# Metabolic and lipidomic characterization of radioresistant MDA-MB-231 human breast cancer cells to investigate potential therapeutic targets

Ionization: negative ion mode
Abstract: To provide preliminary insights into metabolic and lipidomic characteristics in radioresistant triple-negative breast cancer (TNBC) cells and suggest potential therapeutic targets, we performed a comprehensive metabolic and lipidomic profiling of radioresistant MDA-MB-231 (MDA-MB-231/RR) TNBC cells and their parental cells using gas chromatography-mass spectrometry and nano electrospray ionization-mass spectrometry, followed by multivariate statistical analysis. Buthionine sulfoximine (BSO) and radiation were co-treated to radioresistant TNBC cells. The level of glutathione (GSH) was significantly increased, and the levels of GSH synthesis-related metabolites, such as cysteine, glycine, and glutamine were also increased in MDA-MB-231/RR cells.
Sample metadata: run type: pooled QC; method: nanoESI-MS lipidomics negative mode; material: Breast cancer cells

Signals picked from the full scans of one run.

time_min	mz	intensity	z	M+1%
0.26	576.1	3.9e3	-	-
0.26	819.4	3.6e3	1	70
0.26	640.0	3.2e3	-	-
0.26	783.4	2.8e3	-	-
0.26	887.6	6.6e3	-	-
0.26	540.1	4.1e3	-	-
0.26	577.1	4.0e3	-	-
0.26	834.7	3.4e3	-	-
0.26	1064.1	3.1e3	-	-
0.26	634.0	3.0e3	-	-
0.26	784.7	3.9e3	-	-
0.26	597.4	3.6e3	-	-
0.26	832.9	3.1e3	-	-
0.26	581.8	2.9e3	-	-
0.26	556.8	4.8e3	-	-
0.26	511.6	3.6e3	-	-
0.26	569.2	3.5e3	-	-
0.26	719.5	3.4e3	-	-
0.26	549.1	3.2e3	-	-
0.27	748.6	5.0e3	-	-
0.27	1063.9	3.2e3	-	-
0.27	642.1	3.0e3	1	51
0.27	560.3	6.8e3	-	-
0.27	538.9	6.3e3	-	-
0.27	783.7	4.8e3	-	-
0.27	596.4	4.7e3	-	-
0.27	776.6	3.6e3	-	-
0.27	804.4	2.8e3	-	-
0.27	616.1	6.4e3	-	-
0.27	831.9	3.4e3	-	-
0.27	883.5	3.0e3	1	49
0.27	1040.1	2.7e3	-	-
0.27	595.5	4.0e3	-	-
0.28	785.0	5.1e3	-	-
0.28	583.5	6.6e3	-	-
0.28	567.1	6.1e3	-	-
0.28	538.6	5.2e3	-	-
0.28	888.6	3.6e3	-	-
0.28	577.4	2.9e3	-	-
0.28	590.1	5.2e3	-	-
0.28	863.6	4.7e3	-	-
0.28	549.1	3.5e3	-	-
0.28	617.0	3.3e3	-	-
0.28	836.8	3.1e3	-	-
0.28	807.8	6.2e3	1	70
0.28	633.0	3.8e3	-	-
0.28	568.5	3.5e3	-	-
0.28	1066.6	3.5e3	-	-
0.28	512.2	3.0e3	-	-
0.28	507.1	2.9e3	-	-
0.28	807.6	6.3e3	-	-
0.28	509.1	6.0e3	-	-
0.28	613.1	4.8e3	-	-
0.28	1062.4	3.6e3	1	97
0.28	812.0	3.0e3	-	-
0.29	887.8	4.4e3	-	-
0.29	593.4	4.1e3	-	-
0.29	606.2	3.9e3	-	-
0.29	792.4	2.8e3	-	-
0.29	808.1	6.1e3	-	-
0.29	578.1	6.1e3	-	-
0.29	818.5	5.5e3	-	-
0.29	577.8	4.6e3	-	-
0.29	1039.5	3.5e3	-	-
0.29	837.4	3.0e3	-	-
0.29	1061.4	2.8e3	-	-
0.29	511.2	6.5e3	-	-
0.29	510.9	4.9e3	-	-
0.29	534.5	4.1e3	-	-
0.29	836.2	3.3e3	-	-
0.29	576.6	3.3e3	-	-
0.29	831.4	3.0e3	-	-
0.29	580.1	4.9e3	-	-
0.30	610.5	7.3e3	-	-
0.30	582.5	6.9e3	-	-
0.30	567.2	4.9e3	-	-
0.30	510.4	3.2e3	-	-
0.30	864.6	3.1e3	-	-
0.30	1036.8	2.9e3	-	-
0.30	778.5	2.8e3	-	-
0.30	749.7	2.7e3	-	-
0.30	583.0	7.2e3	-	-
0.30	611.8	5.8e3	-	-
0.30	887.6	5.7e3	-	-
0.30	588.1	5.2e3	-	-
0.30	537.9	4.9e3	-	-
0.30	569.2	3.2e3	-	-
0.30	750.7	3.2e3	-	-
0.30	818.0	3.0e3	-	-
0.30	721.5	2.9e3	-	-
0.30	886.6	6.3e3	-	-
0.30	596.7	4.6e3	-	-
0.30	594.9	4.4e3	-	-
0.30	511.3	3.8e3	-	-
0.30	1088.3	3.3e3	-	-
0.30	764.5	3.2e3	-	-
0.30	821.5	2.8e3	-	-
0.30	821.7	2.7e3	-	-
0.30	593.2	3.7e3	-	-
0.30	835.2	3.5e3	-	-
